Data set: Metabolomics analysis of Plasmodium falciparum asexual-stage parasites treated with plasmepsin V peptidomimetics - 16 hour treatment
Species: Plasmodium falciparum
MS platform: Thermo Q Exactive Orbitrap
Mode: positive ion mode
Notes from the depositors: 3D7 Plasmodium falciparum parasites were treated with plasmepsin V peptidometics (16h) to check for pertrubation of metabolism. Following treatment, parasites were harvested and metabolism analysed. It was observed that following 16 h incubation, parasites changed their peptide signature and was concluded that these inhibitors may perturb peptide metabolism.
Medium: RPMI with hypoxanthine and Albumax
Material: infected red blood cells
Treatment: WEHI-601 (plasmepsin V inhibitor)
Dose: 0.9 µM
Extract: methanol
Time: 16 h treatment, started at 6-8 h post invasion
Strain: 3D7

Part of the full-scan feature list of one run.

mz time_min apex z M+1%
1074.735 29.71 3.5e4 - -
466.843 29.74 6.2e4 - -
340.179 29.74 3.6e4 - -
340.190 29.77 4.2e4 2 32
112.087 29.82 3.8e4 - -
227.138 29.82 3.5e4 - -
1000.275 29.84 3.9e4 - -
444.874 29.84 3.7e4 - -
874.301 29.90 3.6e4 - -
453.409 29.97 5.3e4 - -
1189.721 29.97 3.6e4 - -
706.338 29.98 4.9e4 - -
790.319 29.98 4.2e4 - -
340.315 29.98 3.6e4 - -
517.866 30.02 4.5e4 - -
163.075 30.02 3.5e4 - -
832.310 30.03 3.5e4 - -
885.293 30.05 3.6e4 - -
633.848 30.07 3.4e4 - -
317.172 30.10 3.8e4 - -
675.337 30.13 4.3e4 - -
497.855 30.21 4.1e4 - -
239.127 30.24 3.7e4 - -
707.810 30.24 3.6e4 - -
433.883 30.26 3.3e4 - -
528.855 30.28 3.6e4 - -
1189.723 30.34 4.3e4 - -
1242.703 30.34 3.6e4 - -
230.247 30.38 3.9e4 - -
454.848 30.38 3.3e4 - -
780.799 30.39 5.2e4 - -
864.782 30.39 4.6e4 - -
340.203 30.39 3.9e4 - -
592.832 30.39 3.9e4 - -
340.190 30.42 4.5e4 - -
227.138 30.42 3.6e4 - -
537.874 30.44 1.3e5 - -
495.882 30.44 7.6e4 - -
317.172 30.44 4.3e4 - -
340.327 30.44 3.6e4 - -
185.042 30.44 3.6e4 - -
422.890 30.46 4.7e4 - -
1147.730 30.46 4.1e4 - -
199.131 30.47 3.3e4 - -
885.793 30.49 4.0e4 - -
748.328 30.50 4.6e4 - -
759.821 30.54 4.2e4 - -
701.627 30.54 3.2e4 - -
1011.765 30.55 3.6e4 - -
832.310 30.55 3.6e4 2 70
706.339 30.59 4.2e4 - -
294.206 30.59 3.6e4 - -
235.136 30.59 3.3e4 - -
196.105 30.59 3.3e4 - -
499.826 30.60 4.2e4 - -
205.086 30.60 3.5e4 - -
198.128 30.62 1.8e5 - -
1011.267 30.64 4.2e4 - -
633.849 30.68 3.9e4 - -
591.356 30.70 3.2e4 - -
227.199 30.72 5.0e4 - -
539.846 30.72 4.1e4 - -
770.310 30.73 4.3e4 - -
592.833 30.75 5.2e4 - -
581.838 30.75 3.8e4 - -
340.180 30.80 4.3e4 - -
340.315 30.80 3.8e4 - -
453.222 30.80 3.2e4 - -
422.891 30.81 4.3e4 - -
938.273 30.81 3.7e4 - -
592.801 30.83 8.4e4 - -
453.892 30.85 3.3e4 - -
227.151 30.86 4.5e4 - -
1167.735 30.88 3.2e4 - -
696.817 30.90 5.1e4 - -
185.042 30.90 3.5e4 - -
717.829 30.91 4.7e4 - -
791.791 30.91 3.7e4 - -
131.118 30.91 3.2e4 - -
413.288 30.93 4.6e4 - -
340.293 30.94 3.9e4 - -
1189.723 30.98 4.2e4 - -
885.793 31.04 4.3e4 - -
217.180 31.04 3.8e4 - -
622.857 31.04 3.4e4 - -
475.872 31.06 5.0e4 - -
748.328 31.06 3.9e4 - -
928.754 31.07 4.5e4 - -
1095.247 31.07 3.7e4 2 89
1167.735 31.09 3.4e4 - -
622.356 31.12 4.7e4 - -
163.075 31.12 3.3e4 - -
302.565 31.16 3.8e4 - -
875.774 31.17 3.3e4 - -
1032.752 31.20 4.5e4 - -
1083.755 31.20 4.5e4 - -
696.818 31.24 4.2e4 - -
497.855 31.27 3.6e4 - -
413.791 31.27 3.4e4 - -
1001.748 31.29 3.3e4 - -
340.325 31.30 4.7e4 - -
885.292 31.30 4.4e4 - -
362.742 31.30 4.3e4 - -
633.347 31.30 3.7e4 - -
227.212 31.30 3.5e4 - -
1273.699 31.30 3.4e4 - -
453.409 31.32 6.2e4 - -
843.801 31.32 3.9e4 - -
340.203 31.35 4.8e4 - -
759.821 31.35 3.8e4 - -
623.828 31.40 4.3e4 - -
980.263 31.40 3.2e4 - -
435.854 31.42 5.1e4 - -
864.783 31.42 5.0e4 - -
312.217 31.42 4.7e4 - -
832.812 31.42 4.7e4 - -
568.872 31.42 4.4e4 - -
453.892 31.42 4.2e4 - -
707.811 31.42 4.0e4 - -
340.338 31.45 5.9e4 - -
128.957 31.45 3.5e4 - -
549.868 31.45 3.4e4 - -
843.300 31.51 5.1e4 - -
340.315 31.53 4.4e4 - -
340.328 31.55 7.1e4 - -
227.213 31.55 5.2e4 - -
453.449 31.55 4.3e4 - -
927.783 31.55 3.5e4 - -
227.129 31.55 3.3e4 - -
340.192 31.56 4.9e4 - -
340.203 31.58 4.3e4 - -
528.854 31.58 4.2e4 - -
665.817 31.59 4.7e4 - -
444.874 31.59 4.0e4 - -
497.855 31.59 3.8e4 - -
833.784 31.64 4.0e4 - -
1179.729 31.64 3.4e4 - -
340.293 31.68 5.6e4 - -
780.800 31.68 5.5e4 - -
453.409 31.71 5.6e4 - -
706.338 31.71 4.8e4 - -
917.764 31.74 3.9e4 - -
622.858 31.74 3.4e4 - -
1108.740 31.74 3.3e4 - -
698.789 31.82 4.9e4 - -
696.817 31.82 4.9e4 - -
1116.736 31.84 4.4e4 - -
1053.761 31.87 4.0e4 - -
760.790 31.93 4.0e4 - -
1095.248 31.95 3.6e4 - -
612.836 31.97 6.0e4 - -
